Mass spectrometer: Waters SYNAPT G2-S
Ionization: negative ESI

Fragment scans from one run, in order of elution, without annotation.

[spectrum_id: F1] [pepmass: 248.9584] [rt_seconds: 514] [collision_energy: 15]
147.889[34]
159.888[54]
223.070[100]
232.825[54]
232.839[50]
235.173[38]

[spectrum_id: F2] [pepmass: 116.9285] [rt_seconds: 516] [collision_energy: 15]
64.901[17]
75.922[10]
89.923[9]
91.069[12]
99.926[100]
99.979[16]
100.923[13]
116.927[34]

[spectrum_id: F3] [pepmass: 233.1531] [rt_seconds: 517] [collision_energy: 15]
156.897[3]
167.031[4]
193.004[6]
196.897[5]
217.127[4]
233.152[100]

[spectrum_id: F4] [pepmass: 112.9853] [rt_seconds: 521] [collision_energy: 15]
99.926[36]
105.951[100]

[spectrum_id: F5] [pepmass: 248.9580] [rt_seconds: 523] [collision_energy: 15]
96.959[78]
109.023[41]
116.928[57]
193.061[100]
209.188[71]
234.827[55]

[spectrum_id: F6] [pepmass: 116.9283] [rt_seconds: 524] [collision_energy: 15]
62.041[9]
66.950[7]
68.985[8]
82.084[14]
86.917[7]
87.980[7]
94.073[10]
99.926[100]
103.958[7]
116.927[31]

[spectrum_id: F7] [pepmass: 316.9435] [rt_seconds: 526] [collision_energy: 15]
99.924[100]
114.931[25]
116.927[21]
159.032[46]
197.852[22]
219.036[37]
262.146[43]
270.211[25]
271.223[22]
300.049[31]

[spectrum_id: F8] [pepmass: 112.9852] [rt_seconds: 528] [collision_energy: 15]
76.082[20]
80.882[19]
89.938[19]
91.881[19]
99.925[100]
100.129[18]

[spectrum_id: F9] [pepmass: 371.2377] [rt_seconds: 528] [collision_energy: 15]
89.002[13]
156.869[17]
166.912[18]
239.834[22]
279.233[13]
292.774[13]
297.242[38]
297.803[27]
315.243[13]
315.252[71]
315.279[19]
316.253[100]
336.804[26]
344.245[21]

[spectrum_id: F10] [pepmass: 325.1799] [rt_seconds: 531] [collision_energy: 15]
119.051[11]
128.941[10]
138.020[15]
146.923[6]
151.028[7]
166.980[5]
183.011[64]
184.022[13]
217.960[5]
307.855[7]
308.169[5]
308.794[7]
309.793[6]
325.180[100]

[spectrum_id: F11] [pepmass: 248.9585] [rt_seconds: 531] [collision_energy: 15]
80.817[100]
112.124[83]
121.029[94]

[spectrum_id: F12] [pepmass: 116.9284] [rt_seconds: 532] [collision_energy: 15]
56.005[25]
97.043[11]
99.926[100]
100.926[41]
116.930[13]

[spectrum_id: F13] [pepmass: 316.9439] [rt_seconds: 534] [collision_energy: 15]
112.987[37]
199.850[44]
210.876[100]
223.098[44]
234.140[44]
235.825[39]
285.138[49]

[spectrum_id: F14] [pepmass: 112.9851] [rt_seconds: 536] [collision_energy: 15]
50.088[34]
51.478[27]
55.832[64]
59.223[33]
60.041[70]
61.533[41]
71.141[63]
73.215[28]
84.236[100]
89.528[31]
94.557[50]
99.925[80]
102.596[47]
104.311[31]

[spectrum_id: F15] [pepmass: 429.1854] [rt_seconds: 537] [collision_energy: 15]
100.977[91]
102.957[44]
116.928[63]
144.906[48]
149.048[50]
160.895[69]
192.087[56]
206.898[63]
232.829[100]
233.096[46]
301.804[56]
316.867[59]
325.014[48]
393.157[48]

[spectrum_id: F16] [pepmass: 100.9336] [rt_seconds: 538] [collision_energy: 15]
83.932[100]

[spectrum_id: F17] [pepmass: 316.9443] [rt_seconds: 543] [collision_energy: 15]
102.010[26]
112.983[100]
181.040[28]
189.014[43]
201.848[38]
232.824[29]
261.099[45]
263.990[33]
272.792[41]
273.787[26]

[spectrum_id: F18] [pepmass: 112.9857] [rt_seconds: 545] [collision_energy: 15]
91.624[50]
97.930[42]
99.925[100]
102.761[42]

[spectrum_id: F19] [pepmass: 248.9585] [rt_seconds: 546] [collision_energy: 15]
205.155[100]
208.766[69]

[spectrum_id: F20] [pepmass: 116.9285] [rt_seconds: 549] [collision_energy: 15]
99.925[100]
116.928[49]

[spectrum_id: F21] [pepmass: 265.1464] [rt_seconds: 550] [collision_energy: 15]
79.959[22]
96.961[82]
107.991[15]
116.907[15]
168.864[18]
179.052[20]
194.900[43]
205.933[47]
206.936[39]
219.888[30]
223.019[34]
224.044[15]
237.903[30]
265.146[100]

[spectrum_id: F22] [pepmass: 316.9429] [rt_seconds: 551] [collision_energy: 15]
96.959[28]
99.927[42]
116.928[42]
117.150[38]
128.929[51]
148.012[30]
187.857[32]
199.848[100]
201.092[57]
227.741[28]
232.994[40]
233.153[38]
245.079[36]
259.201[40]

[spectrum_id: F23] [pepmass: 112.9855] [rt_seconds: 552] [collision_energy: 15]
52.053[30]
73.103[17]
99.925[100]
100.857[9]
110.111[16]

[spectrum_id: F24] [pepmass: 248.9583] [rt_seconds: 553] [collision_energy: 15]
53.957[63]
148.907[73]
159.888[67]
234.112[100]

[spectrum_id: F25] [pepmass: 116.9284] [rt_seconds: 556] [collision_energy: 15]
99.925[100]
100.114[10]
100.925[42]
116.928[34]

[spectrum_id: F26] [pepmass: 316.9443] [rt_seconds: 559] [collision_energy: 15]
112.986[43]
167.860[41]
199.848[38]
206.895[72]
232.990[74]
239.909[44]
249.015[67]
254.977[100]
257.190[56]
272.785[72]
276.843[51]
296.227[38]

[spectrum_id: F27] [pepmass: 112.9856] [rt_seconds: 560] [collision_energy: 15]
51.911[20]
57.961[62]
63.017[53]
67.994[88]
81.892[29]
85.040[27]
98.113[31]
99.926[100]
99.931[17]
100.083[16]

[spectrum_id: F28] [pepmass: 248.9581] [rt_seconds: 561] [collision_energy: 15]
99.929[76]
144.903[100]

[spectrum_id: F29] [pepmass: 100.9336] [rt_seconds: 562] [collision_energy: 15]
54.414[100]

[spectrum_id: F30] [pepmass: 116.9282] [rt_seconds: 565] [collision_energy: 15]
65.966[10]
99.926[82]
101.932[9]
116.928[100]

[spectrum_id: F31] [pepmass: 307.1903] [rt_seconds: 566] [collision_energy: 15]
96.961[31]
147.030[10]
150.914[15]
196.988[11]
198.098[12]
199.168[14]
209.026[15]
223.045[11]
231.823[14]
238.836[38]
250.065[10]
290.912[10]
292.792[10]
307.190[100]

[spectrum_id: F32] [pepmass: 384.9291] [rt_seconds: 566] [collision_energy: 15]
67.086[31]
79.959[46]
112.016[31]
112.987[100]
136.911[24]
138.901[21]
154.966[30]
161.904[22]
183.009[35]
199.850[34]
206.895[35]
209.080[22]
217.247[26]
371.174[33]

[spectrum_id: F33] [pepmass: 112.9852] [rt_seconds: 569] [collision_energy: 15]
58.063[17]
59.902[5]
68.911[11]
70.876[12]
74.094[5]
74.986[6]
78.022[7]
90.013[6]
91.120[13]
97.932[8]
99.925[100]
100.038[8]
100.136[7]
102.054[14]

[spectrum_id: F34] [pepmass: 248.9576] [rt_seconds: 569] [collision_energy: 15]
81.004[23]
81.040[23]
116.928[100]
134.895[23]
143.899[31]
158.919[38]
160.965[28]
220.826[37]
232.826[29]

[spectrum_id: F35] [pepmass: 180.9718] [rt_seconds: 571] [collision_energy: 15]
93.979[68]
94.916[60]
116.926[68]
119.052[100]
148.022[76]
169.065[60]

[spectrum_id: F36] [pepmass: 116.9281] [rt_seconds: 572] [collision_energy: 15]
65.021[6]
71.930[6]
74.045[8]
81.012[12]
83.866[9]
93.013[6]
99.003[13]
99.925[100]
99.982[8]
101.921[6]
105.862[7]
106.005[13]
111.067[22]
116.925[6]

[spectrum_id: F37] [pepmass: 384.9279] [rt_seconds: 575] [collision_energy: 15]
115.921[48]
116.931[37]
136.909[40]
158.933[100]
169.033[41]
183.021[30]
196.956[85]
206.896[47]
239.833[45]
271.995[29]
299.064[45]
339.196[29]
343.139[58]
370.182[30]

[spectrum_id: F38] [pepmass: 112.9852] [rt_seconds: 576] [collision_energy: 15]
53.998[9]
64.946[9]
65.981[21]
74.069[10]
84.921[9]
90.101[9]
90.972[12]
99.926[100]
101.084[19]
107.968[9]

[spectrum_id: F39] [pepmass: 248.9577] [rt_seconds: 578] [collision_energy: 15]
62.058[28]
112.983[37]
116.928[100]
174.958[33]
182.046[52]
186.145[68]

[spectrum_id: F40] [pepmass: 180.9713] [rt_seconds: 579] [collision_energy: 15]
116.918[75]
117.926[100]

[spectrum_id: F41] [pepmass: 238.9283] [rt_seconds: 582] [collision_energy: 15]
100.041[100]
115.918[75]
115.923[15]
116.923[27]
132.906[58]
150.918[32]
169.985[38]
176.035[60]
177.041[28]
199.850[48]
207.042[45]
227.053[25]

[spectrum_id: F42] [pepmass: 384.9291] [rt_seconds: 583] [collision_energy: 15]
94.916[100]
108.022[38]
112.985[84]
116.929[38]
138.907[64]
155.010[64]
157.042[96]
199.852[40]
206.891[58]
206.900[36]
245.067[60]
270.968[56]
317.082[38]
338.346[46]

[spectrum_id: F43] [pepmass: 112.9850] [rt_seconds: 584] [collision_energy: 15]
61.033[14]
65.031[9]
76.917[10]
84.897[9]
91.109[9]
97.932[7]
99.926[100]
107.936[14]

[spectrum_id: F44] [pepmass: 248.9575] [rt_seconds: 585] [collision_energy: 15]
97.933[70]
109.934[88]
112.985[54]
116.927[100]
181.859[73]

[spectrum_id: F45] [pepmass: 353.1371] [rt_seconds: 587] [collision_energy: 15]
99.927[64]
100.933[90]
116.929[37]
128.964[36]
166.981[34]
172.861[34]
198.862[100]
216.192[42]
218.878[51]
247.812[41]
292.793[39]
293.325[47]
295.799[46]
337.207[41]

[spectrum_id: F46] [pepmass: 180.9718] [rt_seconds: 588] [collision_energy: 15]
137.293[60]
157.549[92]
165.976[100]
173.504[92]

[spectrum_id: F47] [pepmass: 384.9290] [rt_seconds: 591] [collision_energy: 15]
92.921[25]
112.984[100]
113.026[25]
116.928[46]
136.893[29]
136.911[41]
138.911[49]
206.895[78]
222.072[34]
225.145[31]
256.840[25]
257.959[41]
342.129[28]
369.144[28]

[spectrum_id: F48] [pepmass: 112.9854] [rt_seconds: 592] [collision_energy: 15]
57.966[37]
70.941[24]
85.920[33]
99.925[100]
99.939[20]

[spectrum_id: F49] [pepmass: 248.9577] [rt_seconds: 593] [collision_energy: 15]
112.985[43]
115.038[100]
115.921[33]
116.928[63]
169.070[29]
217.976[37]
233.242[33]

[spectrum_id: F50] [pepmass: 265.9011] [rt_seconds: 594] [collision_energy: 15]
96.960[96]
98.956[40]
100.951[17]
109.917[21]
116.883[21]
116.929[51]
125.908[16]
158.115[40]
159.895[16]
170.060[20]
174.965[34]
184.074[22]
205.934[100]
206.936[28]

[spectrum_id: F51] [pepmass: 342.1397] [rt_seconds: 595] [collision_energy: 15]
119.050[100]
146.922[40]
156.064[37]
162.906[34]
184.012[65]
184.019[38]
185.007[37]
185.018[40]
206.898[35]
207.894[37]
227.104[43]
238.838[57]
299.257[35]
342.141[38]

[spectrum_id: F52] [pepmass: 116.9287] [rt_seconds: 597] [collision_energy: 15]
50.933[15]
50.986[31]
59.075[37]
71.914[11]
95.943[13]
99.927[100]
106.144[22]
116.926[19]

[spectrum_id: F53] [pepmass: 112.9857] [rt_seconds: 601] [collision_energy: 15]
51.899[6]
54.005[9]
58.947[8]
77.987[10]
84.012[9]
84.865[9]
99.926[100]
103.938[9]
110.911[15]

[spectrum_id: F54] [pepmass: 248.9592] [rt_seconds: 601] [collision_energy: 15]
116.928[74]
157.900[78]
177.031[70]
224.396[100]

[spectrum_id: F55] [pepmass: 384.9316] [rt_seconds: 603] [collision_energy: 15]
112.984[40]
117.009[100]
162.066[44]
178.902[32]
180.971[34]
199.850[92]
206.895[36]
210.881[34]
252.086[40]
272.091[38]

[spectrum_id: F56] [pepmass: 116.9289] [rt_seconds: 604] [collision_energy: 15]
52.927[5]
55.993[7]
64.956[8]
92.961[13]
98.972[5]
99.926[100]
100.929[8]
101.924[7]
116.928[15]

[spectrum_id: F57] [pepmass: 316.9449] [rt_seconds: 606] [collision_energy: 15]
65.937[77]
99.926[41]
116.928[80]
138.909[100]
159.896[95]
165.017[56]
213.012[92]
232.100[56]
258.823[77]
299.772[56]

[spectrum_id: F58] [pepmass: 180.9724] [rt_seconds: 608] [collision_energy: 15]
117.101[100]

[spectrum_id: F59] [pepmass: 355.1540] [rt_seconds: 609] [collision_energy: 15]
84.939[6]
99.926[15]
100.924[2]
100.934[10]
116.929[73]
117.929[11]
118.926[2]
225.221[9]
293.156[10]
311.166[22]
312.168[11]
313.163[2]
337.142[3]
355.154[100]

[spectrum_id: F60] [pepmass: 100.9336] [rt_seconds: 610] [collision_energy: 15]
76.416[100]
83.932[49]

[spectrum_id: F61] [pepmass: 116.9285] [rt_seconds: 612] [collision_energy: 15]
59.902[11]
72.986[12]
86.121[36]
97.050[47]
99.926[100]
116.929[66]

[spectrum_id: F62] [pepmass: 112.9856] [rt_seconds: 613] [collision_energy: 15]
60.632[19]
99.926[100]
100.039[28]

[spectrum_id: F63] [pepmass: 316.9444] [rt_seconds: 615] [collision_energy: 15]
112.987[100]
116.927[19]
117.132[33]
158.869[24]
176.892[24]
179.084[66]
183.077[30]
195.801[31]
232.983[27]

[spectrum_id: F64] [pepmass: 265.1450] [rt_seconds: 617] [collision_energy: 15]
79.957[4]
95.950[3]
96.960[57]
109.931[3]
114.125[3]
120.999[3]
125.911[4]
134.008[5]
165.980[5]
205.935[10]
206.934[4]
221.820[7]
225.115[3]
265.145[100]

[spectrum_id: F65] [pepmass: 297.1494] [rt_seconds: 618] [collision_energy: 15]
116.928[2]
119.050[6]
125.927[2]
170.003[7]
183.012[100]
184.014[8]
185.008[4]
197.027[2]
198.027[2]
202.004[2]
212.053[2]
214.849[2]
269.000[2]
297.150[56]

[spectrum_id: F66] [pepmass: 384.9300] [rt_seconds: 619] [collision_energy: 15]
112.985[100]
199.850[37]
206.896[31]
239.833[49]
297.118[26]
298.825[26]
302.103[44]
316.098[33]
340.192[55]
340.833[47]

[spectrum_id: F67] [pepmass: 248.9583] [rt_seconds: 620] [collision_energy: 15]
50.983[44]
68.925[63]
112.986[74]
116.930[49]
119.971[47]
120.950[70]
131.069[51]
132.901[100]
140.107[77]
151.025[49]
158.885[58]
181.113[44]
216.807[37]
216.952[42]

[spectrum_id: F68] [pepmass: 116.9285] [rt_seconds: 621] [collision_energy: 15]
99.926[100]
116.928[28]

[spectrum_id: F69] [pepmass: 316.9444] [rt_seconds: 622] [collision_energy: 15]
112.986[100]
113.987[48]
139.000[55]
159.076[90]
167.030[75]
196.045[67]
200.189[80]
272.774[48]
276.128[38]
287.767[83]

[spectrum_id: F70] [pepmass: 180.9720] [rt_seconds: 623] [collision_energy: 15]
116.927[100]

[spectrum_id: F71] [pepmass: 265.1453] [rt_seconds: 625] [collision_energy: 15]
96.960[45]
120.998[5]
125.047[4]
134.008[4]
145.059[4]
159.181[4]
160.080[6]
161.094[5]
165.979[15]
205.935[10]
205.940[5]
206.936[4]
227.875[4]
265.145[100]

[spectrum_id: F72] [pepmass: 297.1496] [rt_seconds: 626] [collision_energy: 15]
99.925[3]
119.050[9]
120.053[2]
146.055[2]
155.990[3]
183.011[100]
184.014[10]
185.006[4]
185.010[2]
195.009[2]
211.041[2]
212.052[2]
239.840[2]
297.149[82]

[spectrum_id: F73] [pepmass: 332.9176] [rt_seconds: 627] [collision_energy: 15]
112.983[15]
116.928[13]
135.967[14]
158.868[9]
221.100[11]
265.045[11]
265.147[100]
266.150[8]
273.985[13]
293.216[23]
313.251[14]

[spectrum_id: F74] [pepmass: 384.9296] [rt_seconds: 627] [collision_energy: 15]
96.959[61]
100.933[29]
112.986[68]
115.041[45]
134.892[32]
138.910[100]
145.067[24]
180.969[35]
231.929[50]
236.021[27]
258.976[24]
322.314[45]
364.975[24]

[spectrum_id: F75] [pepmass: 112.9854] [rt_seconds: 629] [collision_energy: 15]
78.097[39]
79.928[51]
92.033[24]
93.021[100]
99.113[24]
99.925[24]

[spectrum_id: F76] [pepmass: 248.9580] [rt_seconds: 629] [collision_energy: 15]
91.923[52]
137.062[77]
138.018[100]
206.155[50]
232.992[50]

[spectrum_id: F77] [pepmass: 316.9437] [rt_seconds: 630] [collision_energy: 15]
112.986[100]
175.042[25]
209.089[20]
211.099[28]

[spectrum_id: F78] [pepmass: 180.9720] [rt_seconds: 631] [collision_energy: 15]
53.141[35]
71.004[100]
90.368[34]
94.575[21]
156.044[17]

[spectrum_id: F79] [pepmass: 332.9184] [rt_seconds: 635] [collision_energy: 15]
84.939[24]
111.028[17]
196.872[17]
198.865[37]
231.065[14]
231.980[28]
235.052[20]
237.113[14]
265.042[27]
265.146[100]
266.143[22]
271.220[28]
274.281[21]
295.128[18]

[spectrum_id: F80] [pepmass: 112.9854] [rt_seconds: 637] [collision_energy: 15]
54.868[46]
58.447[51]
61.105[38]
68.441[28]
84.321[32]
86.286[46]
87.285[22]
90.004[64]
92.359[100]
99.928[32]
102.503[42]
111.377[22]

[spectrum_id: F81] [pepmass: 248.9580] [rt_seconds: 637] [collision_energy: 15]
91.827[48]
98.512[68]
180.744[100]
181.047[49]
206.077[41]
208.024[43]

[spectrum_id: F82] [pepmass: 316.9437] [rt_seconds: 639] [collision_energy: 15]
60.915[16]
112.985[100]
116.973[20]
134.895[28]
179.009[24]
184.871[19]
275.982[26]

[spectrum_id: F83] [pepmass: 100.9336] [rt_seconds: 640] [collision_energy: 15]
82.046[59]
85.876[84]
91.883[56]
100.933[100]

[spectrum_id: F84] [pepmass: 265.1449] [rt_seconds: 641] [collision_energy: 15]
94.939[17]
96.961[54]
97.944[16]
115.900[13]
121.000[30]
134.007[13]
161.946[14]
165.979[61]
187.925[16]
205.937[91]
206.938[13]
207.074[15]
207.932[18]
265.145[100]

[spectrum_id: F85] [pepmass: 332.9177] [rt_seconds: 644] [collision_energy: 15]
55.023[28]
99.926[27]
100.986[20]
101.932[34]
199.867[22]
265.042[31]
265.143[100]
308.065[39]
308.078[23]
316.046[23]

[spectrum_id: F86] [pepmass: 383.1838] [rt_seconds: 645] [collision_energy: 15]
84.937[2]
99.925[9]
100.934[3]
116.928[51]
117.928[10]
269.244[2]
321.184[4]
321.195[2]
322.191[5]
334.838[2]
339.194[13]
340.202[10]
365.172[2]
383.184[100]

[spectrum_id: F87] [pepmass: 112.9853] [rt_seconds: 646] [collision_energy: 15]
70.379[100]

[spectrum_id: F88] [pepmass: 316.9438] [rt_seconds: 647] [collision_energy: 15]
112.987[100]
122.073[89]
138.912[61]
146.021[75]
218.037[68]

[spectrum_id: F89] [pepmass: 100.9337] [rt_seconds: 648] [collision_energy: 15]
57.907[62]
61.035[100]
87.895[41]

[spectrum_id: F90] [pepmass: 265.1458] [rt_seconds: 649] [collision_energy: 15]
96.960[51]
105.023[14]
125.912[11]
134.008[36]
135.003[16]
157.083[18]
159.929[11]
165.977[99]
175.958[13]
177.144[15]
203.947[18]
205.937[100]
207.934[10]
265.145[96]

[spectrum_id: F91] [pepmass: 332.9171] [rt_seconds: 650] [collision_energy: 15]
112.985[85]
134.980[26]
141.895[34]
173.000[39]
179.879[100]
222.111[67]
265.145[61]
265.854[54]
269.211[39]
